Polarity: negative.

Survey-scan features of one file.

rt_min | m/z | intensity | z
11.44 | 110.943 | 5.1e0 | -
11.45 | 125.871 | 9.0e0 | -
11.45 | 681.424 | 3.0e0 | -
11.46 | 144.924 | 2.9e1 | -
11.46 | 114.941 | 1.6e1 | -
11.46 | 135.899 | 1.1e1 | -
11.47 | 134.992 | 1.6e1 | -
11.48 | 134.899 | 1.8e1 | -
11.48 | 101.936 | 1.4e1 | -
11.48 | 118.993 | 1.0e1 | -
11.48 | 189.858 | 9.1e0 | -
11.48 | 262.850 | 6.1e0 | -
11.49 | 102.951 | 3.0e1 | -
11.49 | 290.779 | 3.0e0 | -
11.51 | 206.976 | 3.0e1 | -
11.51 | 200.859 | 1.5e1 | -
11.51 | 183.023 | 1.2e1 | -
11.51 | 171.934 | 1.0e1 | -
11.51 | 741.475 | 8.0e0 | -
11.53 | 155.864 | 1.2e1 | -
11.53 | 127.868 | 6.9e0 | -
11.53 | 218.876 | 7.1e0 | -
11.53 | 169.879 | 3.2e0 | -
11.54 | 135.906 | 9.1e0 | -
11.55 | 114.936 | 2.0e1 | -
11.55 | 685.492 | 4.1e0 | -
11.56 | 129.936 | 5.1e0 | -
11.57 | 187.979 | 1.2e1 | -
11.57 | 123.910 | 9.1e0 | -
11.58 | 162.983 | 1.6e1 | -
11.58 | 186.882 | 4.7e0 | -
11.59 | 272.800 | 1.1e1 | -
11.59 | 118.995 | 9.7e0 | -
11.59 | 101.935 | 1.3e1 | -
11.59 | 505.242 | 5.1e0 | -
11.60 | 197.858 | 6.7e0 | -
11.62 | 172.868 | 1.3e1 | -
11.63 | 118.920 | 9.3e0 | -
11.64 | 117.929 | 3.5e1 | -
11.64 | 174.868 | 1.5e1 | -
11.64 | 485.288 | 1.9e1 | -
11.64 | 134.985 | 1.1e1 | -
11.64 | 187.850 | 8.1e0 | -
11.66 | 183.014 | 1.2e1 | -
11.66 | 143.988 | 8.1e0 | -
11.67 | 145.925 | 1.3e1 | -
11.68 | 218.868 | 9.1e0 | -
11.68 | 298.143 | 4.1e0 | -
11.69 | 266.153 | 7.1e0 | -
11.70 | 134.893 | 1.9e1 | -
11.70 | 297.156 | 2.0e1 | -
11.71 | 128.932 | 7.1e0 | -
11.72 | 476.184 | 6.1e0 | -
11.72 | 110.947 | 5.1e0 | -
11.73 | 100.934 | 5.4e1 | -
11.73 | 125.874 | 1.4e1 | -
11.73 | 174.865 | 1.2e1 | -
11.73 | 171.929 | 4.7e0 | -
11.74 | 206.971 | 2.0e1 | -
11.75 | 298.158 | 5.1e0 | -
11.76 | 145.927 | 1.6e1 | -
11.76 | 109.935 | 4.1e0 | -
11.77 | 190.927 | 1.3e1 | -
11.78 | 143.987 | 7.1e0 | -
11.79 | 485.276 | 1.5e1 | -
11.79 | 311.169 | 1.2e1 | -
11.79 | 839.489 | 7.1e0 | -
11.80 | 103.924 | 1.2e1 | -
11.80 | 200.853 | 8.4e0 | -
11.81 | 125.930 | 3.5e1 | -
11.81 | 265.149 | 3.3e1 | -
11.81 | 162.984 | 1.5e1 | -
11.81 | 134.993 | 9.4e0 | -
11.82 | 102.948 | 2.4e1 | -
11.82 | 147.889 | 3.0e0 | -
11.83 | 173.865 | 6.1e0 | -
11.84 | 206.973 | 2.6e1 | -
11.84 | 134.896 | 2.2e1 | -
11.84 | 684.461 | 9.1e0 | -
11.84 | 743.482 | 9.1e0 | -
11.84 | 171.928 | 8.1e0 | -
11.85 | 101.941 | 1.4e1 | -
11.86 | 102.949 | 2.6e1 | -
11.86 | 125.877 | 1.3e1 | -
11.86 | 188.858 | 9.1e0 | -
11.87 | 171.882 | 1.0e1 | -
11.88 | 172.868 | 1.1e1 | -
11.88 | 128.936 | 4.1e0 | -
11.89 | 129.938 | 5.8e0 | -
11.90 | 162.987 | 1.1e1 | -
11.91 | 190.927 | 7.8e0 | -
11.92 | 134.988 | 1.1e1 | -
11.92 | 225.893 | 5.1e0 | -
11.94 | 216.858 | 1.4e1 | -
11.94 | 187.976 | 1.4e1 | -
11.94 | 173.932 | 7.1e0 | -
11.94 | 197.861 | 5.1e0 | -
11.95 | 145.933 | 1.2e1 | -
11.96 | 838.497 | 8.1e0 | -
11.97 | 681.445 | 6.1e0 | -
